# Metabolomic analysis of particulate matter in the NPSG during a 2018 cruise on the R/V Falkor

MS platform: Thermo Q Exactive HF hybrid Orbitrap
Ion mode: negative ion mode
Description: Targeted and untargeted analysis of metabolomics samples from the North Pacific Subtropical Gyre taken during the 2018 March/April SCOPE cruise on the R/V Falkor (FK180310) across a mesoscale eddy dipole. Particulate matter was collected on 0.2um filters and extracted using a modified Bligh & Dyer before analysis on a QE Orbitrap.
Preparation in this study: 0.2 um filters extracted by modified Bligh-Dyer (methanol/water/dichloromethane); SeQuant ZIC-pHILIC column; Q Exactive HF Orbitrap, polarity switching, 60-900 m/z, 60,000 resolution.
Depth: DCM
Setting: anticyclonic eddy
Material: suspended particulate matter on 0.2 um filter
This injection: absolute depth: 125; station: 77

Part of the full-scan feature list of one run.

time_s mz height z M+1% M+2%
574 60.869 2.5e5 - - -
574 170.833 2.0e5 - - -
574 152.947 1.9e5 - - -
574 168.836 1.4e5 - - -
574 197.808 1.1e5 - - -
574 172.830 9.8e4 - - -
574 195.811 9.7e4 - - -
574 201.113 7.3e4 - - -
574 138.019 6.2e4 - - -
575 150.950 2.6e5 - - -
575 333.156 9.8e4 - - -
576 123.901 4.2e5 - - -
576 91.058 8.0e4 - - -
576 155.071 6.8e4 - - -
577 129.018 4.0e5 - - -
577 206.075 1.8e5 - - -
577 173.082 1.6e5 - - -
577 93.033 1.2e5 - - -
577 160.051 1.0e5 - - -
577 317.161 8.6e4 - - -
577 235.082 7.5e4 - - -
578 163.062 2.2e5 - - -
578 61.036 1.9e5 - - -
578 186.078 1.7e5 - - -
578 84.008 1.2e5 - - -
578 125.035 1.1e5 - - -
578 275.114 9.7e4 - - -
578 124.051 9.3e4 - - -
578 88.039 6.5e4 - - -
580 71.013 2.0e5 - - -
580 162.066 2.0e5 - - -
580 206.952 9.3e4 - - -
580 247.083 9.2e4 - - -
580 138.066 7.9e4 - - -
580 137.035 6.3e4 - - -
581 168.004 7.3e4 - - -
582 115.003 5.4e5 - - -
582 60.967 5.4e5 - - -
582 123.901 4.9e5 - - -
582 80.916 4.2e5 - - -
582 192.972 1.3e5 - - -
582 230.967 6.2e4 - - -
583 128.031 4.4e5 - - -
583 61.017 3.4e5 - - -
583 201.077 1.9e5 - - -
583 172.062 1.2e5 - - -
583 198.078 1.1e5 - - -
583 113.060 8.8e4 - - -
583 133.040 7.2e4 - - -
583 103.039 9.9e4 - - -
585 227.325 1.5e5 - - -
585 149.994 1.4e5 - - -
585 271.119 8.7e4 - - -
585 241.108 7.6e4 - - -
585 116.928 6.1e4 - - -
586 166.054 2.0e5 - - -
586 111.055 1.2e5 - - -
586 108.019 1.1e5 - - -
586 96.911 1.1e5 - - -
586 235.119 8.0e4 - - -
587 121.051 2.8e5 - - -
587 233.103 2.0e5 - - -
587 144.056 1.4e5 - - -
587 116.024 1.2e5 - - -
587 121.040 1.0e5 - - -
587 190.073 9.4e4 - - -
587 80.011 9.2e4 - - -
587 146.035 6.2e4 - - -
588 91.029 4.9e5 - - -
588 60.869 4.1e5 - - -
588 120.056 3.2e5 - - -
588 92.024 2.8e5 - - -
588 148.051 2.7e5 - - -
588 157.051 2.6e5 - - -
588 82.040 2.3e5 - - -
588 122.035 2.0e5 - - -
588 133.051 1.9e5 - - -
588 95.024 1.8e5 - - -
588 110.035 1.5e5 - - -
588 124.051 1.4e5 - - -
588 60.978 1.1e5 - - -
588 128.034 1.0e5 - - -
588 138.066 1.0e5 - - -
588 201.113 9.5e4 - - -
588 149.046 8.7e4 - - -
588 138.031 7.6e4 - - -
589 231.087 2.4e5 - - -
589 147.067 1.8e5 - - -
590 187.097 1.6e5 - - -
590 135.944 1.2e5 - - -
591 206.952 1.1e5 - - -
591 198.956 8.6e4 - - -
591 156.942 6.6e4 - - -
592 117.018 3.9e5 - - -
592 75.008 1.9e5 - - -
592 94.956 1.8e5 - - -
592 317.161 1.2e5 - - -
593 346.872 4.6e5 - - -
593 348.870 3.2e5 - - -
593 199.170 2.8e5 - - -
